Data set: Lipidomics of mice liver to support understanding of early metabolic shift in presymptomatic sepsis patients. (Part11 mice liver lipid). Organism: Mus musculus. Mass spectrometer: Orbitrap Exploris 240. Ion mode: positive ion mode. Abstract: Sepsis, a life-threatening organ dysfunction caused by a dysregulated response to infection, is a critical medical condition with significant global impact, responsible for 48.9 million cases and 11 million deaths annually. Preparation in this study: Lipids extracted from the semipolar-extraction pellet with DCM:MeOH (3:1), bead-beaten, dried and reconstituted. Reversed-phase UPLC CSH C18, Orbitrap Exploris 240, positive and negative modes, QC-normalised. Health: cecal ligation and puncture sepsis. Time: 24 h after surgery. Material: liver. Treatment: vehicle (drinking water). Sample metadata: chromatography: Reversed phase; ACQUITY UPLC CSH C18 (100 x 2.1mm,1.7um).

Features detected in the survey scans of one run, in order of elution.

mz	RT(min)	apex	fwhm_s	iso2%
570.355	1.08	1.0e6	3	-
498.400	1.08	5.1e5	5	-
207.033	1.08	1.6e5	3	-
620.359	1.09	2.5e5	3	-
233.190	1.09	2.4e5	3	-
524.275	1.09	2.1e5	3	-
564.296	1.09	2.1e5	3	-
361.274	1.09	1.8e5	3	-
732.547	1.09	1.5e5	9	-
408.369	1.09	1.2e5	11	-
454.374	1.10	4.6e5	5	-
335.279	1.10	3.4e5	4	33
452.277	1.10	2.1e5	3	-
352.306	1.10	1.7e5	5	-
528.309	1.12	1.5e5	3	-
410.348	1.13	4.2e5	5	-
291.253	1.13	2.2e5	5	-
530.288	1.13	1.7e5	3	-
688.521	1.13	1.5e5	5	-
482.324	1.14	5.6e5	4	-
644.495	1.14	1.6e5	7	-
349.295	1.15	2.8e5	4	-
366.321	1.15	1.7e5	5	-
600.468	1.17	2.1e5	6	-
366.337	1.19	5.1e5	3	-
305.269	1.19	1.5e5	5	-
428.353	1.19	1.3e5	3	-
356.389	1.21	8.5e5	3	-
282.279	1.22	1.3e6	3	-
300.290	1.22	8.1e5	3	-
508.340	1.22	2.6e5	5	-
301.216	1.22	1.7e5	4	-
302.224	1.23	3.3e5	4	-
281.295	1.23	1.5e5	3	-
458.348	1.24	1.8e5	4	-
414.322	1.27	2.4e5	4	-
232.928	1.27	2.0e5	72	-
284.331	1.28	8.6e5	3	-
370.295	1.30	5.0e5	5	-
572.371	1.30	3.5e5	5	-
644.495	1.31	1.5e5	5	-
227.128	1.31	1.5e5	3	-
363.311	1.31	1.2e5	8	-
298.347	1.32	3.7e5	3	-
526.431	1.32	2.4e5	19	-
614.484	1.32	1.8e5	14	-
293.247	1.32	1.6e5	5	-
326.269	1.32	1.3e5	5	-
442.368	1.33	5.6e5	3	-
580.360	1.33	4.0e5	3	-
274.274	1.33	2.2e5	71	-
371.241	1.33	2.2e5	13	-
538.309	1.33	2.1e5	5	-
309.242	1.33	2.1e5	5	-
566.304	1.33	2.0e5	3	-
558.421	1.33	1.7e5	5	-
580.292	1.34	1.3e6	4	-
534.296	1.34	1.2e6	3	-
606.296	1.34	1.1e6	3	-
317.248	1.34	7.4e5	3	-
650.265	1.34	6.7e5	3	-
302.305	1.34	6.3e5	3	-
357.240	1.34	4.6e5	3	-
285.221	1.34	4.0e5	3	-
515.313	1.34	3.5e5	3	-
478.329	1.34	3.4e5	3	-
616.287	1.34	3.4e5	3	-
684.274	1.34	3.0e5	3	-
602.275	1.34	2.4e5	4	-
632.254	1.34	2.3e5	3	-
380.316	1.34	2.2e5	3	-
586.309	1.34	2.0e5	3	-
227.451	1.34	2.0e5	3	-
564.315	1.34	1.8e5	3	-
710.250	1.34	1.8e5	5	-
570.264	1.34	1.8e5	3	-
650.438	1.34	1.7e5	3	-
716.265	1.34	1.6e5	3	-
622.270	1.34	1.6e5	3	-
388.254	1.34	1.4e5	36	-
594.376	1.35	2.4e5	6	-
319.285	1.35	1.8e5	5	-
674.439	1.35	1.6e5	3	-
556.443	1.37	2.4e5	3	-
658.510	1.37	1.6e5	10	-
648.278	1.37	1.6e5	3	-
251.047	1.38	2.2e5	3	-
402.358	1.39	3.0e5	4	-
228.105	1.39	1.3e5	36	-
436.282	1.40	4.8e5	4	-
512.416	1.40	3.8e5	5	-
270.316	1.40	3.7e5	3	-
560.228	1.40	2.3e5	5	-
551.382	1.40	1.7e5	5	-
429.089	1.41	9.9e5	4	24
476.275	1.41	6.3e5	3	-
528.392	1.41	5.8e5	4	-
538.245	1.41	3.3e5	3	-
226.042	1.41	2.8e5	3	-
548.371	1.41	2.7e5	4	-
462.147	1.41	2.7e5	3	-
438.379	1.41	2.7e5	15	-
341.109	1.41	2.1e5	3	-
523.384	1.41	1.8e5	4	-
660.306	1.41	1.8e5	4	-
377.326	1.41	1.6e5	10	-
227.447	1.41	1.4e5	5	-
587.367	1.41	1.4e5	10	-
226.159	1.41	1.3e5	10	-
220.935	1.41	1.3e5	36	-
467.125	1.42	1.3e6	4	-
494.173	1.42	1.2e6	3	20
301.058	1.42	1.1e6	4	-
256.300	1.42	1.0e6	3	-
227.022	1.42	7.5e5	4	-
342.337	1.42	6.0e5	4	-
248.059	1.42	5.7e5	3	-
544.338	1.42	5.5e5	5	-
203.086	1.42	4.8e5	5	-
207.033	1.42	4.7e5	3	-
449.116	1.42	4.4e5	4	-
375.096	1.42	3.2e5	3	-
241.074	1.42	3.0e5	3	-
482.405	1.42	2.8e5	19	-
283.030	1.42	2.7e5	3	-
322.078	1.42	2.2e5	2	-
570.458	1.42	2.0e5	17	-
470.368	1.42	1.7e5	15	-
660.488	1.42	1.5e5	7	-
227.040	1.42	1.4e5	3	-
548.301	1.43	7.7e5	3	-
576.332	1.43	5.8e5	3	-
468.389	1.43	3.5e5	4	-
560.386	1.43	3.2e5	2	-
552.196	1.43	2.6e5	4	-
606.308	1.43	2.4e5	3	-
583.324	1.44	3.7e5	3	-
399.311	1.44	1.9e5	5	-
804.490	1.44	1.5e5	32	-
620.392	1.44	1.4e5	9	-
601.335	1.45	1.6e5	3	-
462.379	1.45	1.6e5	3	-
439.303	1.45	1.4e5	3	-
424.363	1.46	2.8e5	8	-
348.290	1.46	1.7e5	2	-
487.352	1.47	4.3e5	4	-
526.314	1.47	2.4e5	3	-
502.291	1.49	2.5e5	4	-
564.261	1.49	1.3e5	3	-
368.352	1.50	5.7e5	3	-
387.205	1.50	2.2e5	3	-
380.337	1.50	1.3e5	4	-
548.371	1.51	8.3e5	4	5
523.098	1.51	3.4e5	3	32
324.290	1.51	2.1e5	3	-
363.311	1.51	1.7e5	3	-
540.124	1.52	2.3e5	3	38
568.155	1.52	1.3e5	3	30
319.284	1.54	1.8e5	4	-
412.379	1.55	3.8e5	3	-
355.070	1.55	3.5e5	4	-
654.332	1.56	1.0e6	3	8
710.395	1.56	5.4e5	3	9
682.364	1.56	4.5e5	3	-
637.306	1.56	3.4e5	3	-
482.361	1.57	1.3e5	4	-
510.356	1.59	1.4e6	4	5
259.206	1.63	1.0e6	3	-
219.174	1.65	3.2e5	10	-
504.390	1.65	1.7e5	3	-
468.309	1.67	2.7e5	3	-
523.098	1.71	1.4e5	4	20
650.439	1.72	4.1e5	6	9
382.368	1.81	1.1e6	4	4
358.368	1.81	1.7e5	4	-
300.290	1.83	5.1e5	3	-
428.374	1.85	3.5e5	5	-
523.097	1.88	2.4e5	3	35
369.384	1.89	1.6e5	3	-
760.463	1.89	1.3e5	32	-
628.499	1.89	1.3e5	5	-
662.322	1.90	1.2e6	3	-
608.323	1.90	7.6e5	5	-
562.327	1.90	3.9e5	3	-
634.327	1.90	3.4e5	3	-
543.343	1.90	2.4e5	4	-
678.296	1.90	2.0e5	3	-
738.282	1.90	1.9e5	3	-
506.359	1.90	1.8e5	5	-
598.295	1.90	1.8e5	3	-
676.311	1.90	1.8e5	4	-
644.320	1.90	1.7e5	4	-
608.389	1.90	1.4e5	6	-
614.340	1.90	1.4e5	5	-
660.286	1.90	1.3e5	5	-
427.303	1.91	6.6e5	3	-
450.379	1.91	3.1e5	4	-
387.310	1.91	2.5e5	4	-
630.306	1.91	1.6e5	5	-
288.922	1.91	1.4e5	32	-
454.389	1.92	1.3e5	4	-
255.211	1.97	1.4e6	4	-
300.145	1.98	4.3e5	176	-
282.905	1.98	4.0e5	82	-
579.103	1.99	6.0e5	5	-
227.451	1.99	3.3e5	5	-
267.000	1.99	2.6e5	3	-
225.043	2.00	1.4e6	3	-
375.096	2.00	1.4e6	4	-
315.093	2.00	1.4e6	4	-
299.062	2.00	1.3e6	4	-
568.192	2.00	1.3e6	5	33
225.061	2.00	8.2e5	4	-
281.053	2.00	7.8e5	4	-
224.063	2.00	7.6e5	5	-
626.215	2.00	6.4e5	3	-
581.188	2.00	6.4e5	4	-
227.022	2.00	6.0e5	3	-
566.277	2.00	5.2e5	5	-
588.259	2.00	4.6e5	4	-
248.059	2.00	4.6e5	5	-
526.288	2.00	2.6e5	5	-
203.086	2.01	1.4e6	4	-
504.306	2.01	1.1e6	4	-
464.313	2.01	4.7e5	5	-
580.193	2.01	4.4e5	4	-
610.239	2.01	4.3e5	4	-
503.107	2.01	3.7e5	5	-
268.978	2.01	2.9e5	5	-
242.121	2.01	2.5e5	6	-
523.325	2.02	3.6e5	3	-
518.368	2.03	7.3e5	4	-
574.432	2.03	5.3e5	3	-
546.400	2.03	4.8e5	3	-
367.194	2.03	2.9e5	2	-
415.237	2.04	2.6e5	3	-
232.928	2.06	1.6e5	7	-
270.316	2.06	1.6e5	3	-
267.211	2.06	1.3e5	5	-
285.221	2.07	4.3e5	8	-
350.892	2.07	1.9e5	6	-
480.405	2.07	1.6e5	4	-
304.300	2.07	1.6e5	50	-
508.340	2.08	2.8e5	4	-
741.640	2.13	3.8e5	6	-
744.643	2.13	2.3e5	3	-
715.609	2.14	1.1e6	6	-
713.611	2.14	5.9e5	6	-
437.219	2.14	2.4e5	5	-
700.458	2.14	2.0e5	5	-
551.213	2.14	2.0e5	6	-
505.206	2.14	1.7e5	5	-
432.227	2.14	1.6e5	5	-
629.148	2.14	1.4e5	5	-
685.521	2.15	1.0e6	3	-
313.274	2.15	9.9e5	4	-
401.247	2.15	4.8e5	5	-
399.259	2.15	4.4e5	5	-
515.396	2.15	3.9e5	3	-
769.472	2.15	3.7e5	3	-
875.472	2.15	3.3e5	4	18
729.536	2.15	3.2e5	3	29
567.177	2.15	3.1e5	5	-
791.454	2.15	3.1e5	5	-
712.515	2.15	2.4e5	3	-
331.248	2.15	1.7e5	6	-
704.584	2.15	1.7e5	3	-
654.332	2.15	1.5e5	5	-
865.444	2.15	1.5e5	5	-
783.460	2.15	1.3e5	3	-
713.511	2.17	1.0e6	3	9
735.485	2.17	7.3e5	3	37
797.475	2.17	7.0e5	4	17
331.284	2.17	6.9e5	4	-
499.189	2.17	5.9e5	5	-
683.543	2.17	5.4e5	3	-
690.474	2.17	4.7e5	5	-
369.240	2.17	4.1e5	4	101
714.473	2.17	3.1e5	3	-
762.504	2.17	3.0e5	4	-
815.477	2.17	3.0e5	3	-
712.590	2.17	3.0e5	4	-
819.458	2.17	2.8e5	5	-
669.547	2.17	2.4e5	4	-
236.168	2.17	2.3e5	8	-
545.195	2.17	1.9e5	5	-
729.486	2.17	1.8e5	4	-
801.433	2.17	1.7e5	4	39
798.427	2.17	1.7e5	3	-
447.100	2.17	1.7e5	3	-
515.162	2.17	1.6e5	5	-
813.500	2.17	1.3e5	4	-
829.466	2.17	1.2e5	4	-
483.226	2.18	1.1e6	5	-
538.387	2.18	4.7e5	5	-
706.507	2.18	4.6e5	5	-
473.196	2.18	2.3e5	6	45
651.536	2.18	2.2e5	4	-
728.623	2.19	5.5e5	6	-
716.612	2.19	2.7e5	5	-
467.199	2.19	2.0e5	7	-
673.471	2.20	2.1e5	3	-
741.458	2.20	1.8e5	3	-
408.308	2.21	6.2e5	4	-
614.143	2.21	1.6e5	4	-
210.185	2.21	1.3e5	4	-
228.196	2.22	9.6e5	4	-
459.416	2.22	8.4e5	4	-
445.400	2.22	6.0e5	4	-
424.282	2.22	2.9e5	4	-
250.178	2.22	2.5e5	4	-
343.194	2.22	1.8e5	3	-
211.169	2.22	1.8e5	4	-
482.405	2.22	1.7e5	41	-
244.191	2.22	1.7e5	5	-
448.185	2.22	1.7e5	3	-
226.180	2.22	1.6e5	5	-
355.070	2.23	6.3e5	4	20
476.217	2.23	3.0e5	4	19
411.182	2.23	2.8e5	3	-
617.399	2.24	4.0e5	5	-
484.417	2.24	1.8e5	3	-
690.141	2.25	1.6e5	3	-
470.368	2.25	1.2e5	35	-
540.124	2.26	2.8e5	6	27
523.097	2.26	2.1e5	5	42
568.155	2.28	1.5e5	5	33
538.387	2.30	7.6e5	5	5
725.278	2.33	3.1e5	3	33
463.131	2.33	1.3e5	6	-
424.415	2.34	2.9e5	3	-
519.139	2.34	1.8e5	5	-
643.414	2.40	3.8e5	14	7
429.089	2.41	4.9e5	4	21
582.208	2.41	4.3e5	5	33
447.100	2.41	2.1e5	4	24
431.384	2.42	8.2e5	4	5
459.416	2.42	6.4e5	4	5
228.196	2.42	5.7e5	4	-
445.400	2.42	2.7e5	4	-
496.340	2.42	2.0e5	5	-
244.191	2.42	1.9e5	4	-
250.178	2.42	1.5e5	3	-
424.283	2.42	1.4e5	4	-
559.132	2.42	1.4e5	4	28
484.436	2.45	1.8e5	3	-
678.471	2.49	1.3e5	8	-
421.195	2.51	1.6e5	3	-
469.081	2.58	4.0e5	4	26
547.403	2.58	3.3e5	4	12
474.313	2.58	2.2e5	4	-
519.371	2.58	1.8e5	4	-
447.100	2.59	3.5e5	4	22
429.089	2.59	2.2e5	4	21
464.126	2.59	2.0e5	4	-
340.394	2.61	2.0e5	4	-
627.419	2.64	7.6e5	5	9
410.399	2.64	5.2e5	4	4
328.321	2.67	2.2e5	4	-
456.405	2.69	2.6e5	5	-
530.376	2.72	1.7e5	4	-
482.421	2.76	3.9e5	5	-
552.403	2.78	6.2e5	6	4
421.195	2.78	1.3e5	4	-
455.334	2.80	1.9e5	5	-
415.342	2.80	1.6e5	4	-
642.210	2.91	1.4e6	5	60
629.264	2.91	1.1e6	4	-
685.258	2.91	9.6e5	4	-
299.062	2.91	5.8e5	5	-
577.125	2.91	3.9e5	5	-
629.127	2.92	1.4e6	4	-
241.074	2.92	1.3e6	5	-
297.083	2.92	7.4e5	5	-
375.096	2.92	5.5e5	4	-
360.363	2.92	5.5e5	50	-
672.204	2.92	4.5e5	5	-
225.043	2.93	1.2e6	5	-
684.258	2.93	1.2e6	4	-
429.088	2.93	5.4e5	5	-
282.905	2.93	5.2e5	53	-
655.207	2.94	6.3e5	6	-
454.389	2.94	5.5e5	3	-
214.918	2.94	3.7e5	54	-
312.362	2.98	3.3e5	4	-
222.112	2.99	1.8e5	44	-
798.699	2.99	1.3e5	3	-
511.255	2.99	1.3e5	3	-
681.996	2.99	1.3e5	3	-
747.593	3.00	4.4e5	3	-
443.268	3.00	4.1e5	5	-
770.669	3.00	1.9e5	3	-
371.240	3.02	3.7e5	5	-
588.418	3.02	2.6e5	3	-
515.329	3.02	2.1e5	3	-
614.142	3.03	2.8e5	5	-
659.481	3.05	1.3e5	6	-
319.263	3.09	3.5e5	3	-
453.254	3.11	1.9e5	5	-
615.455	3.11	1.7e5	4	-
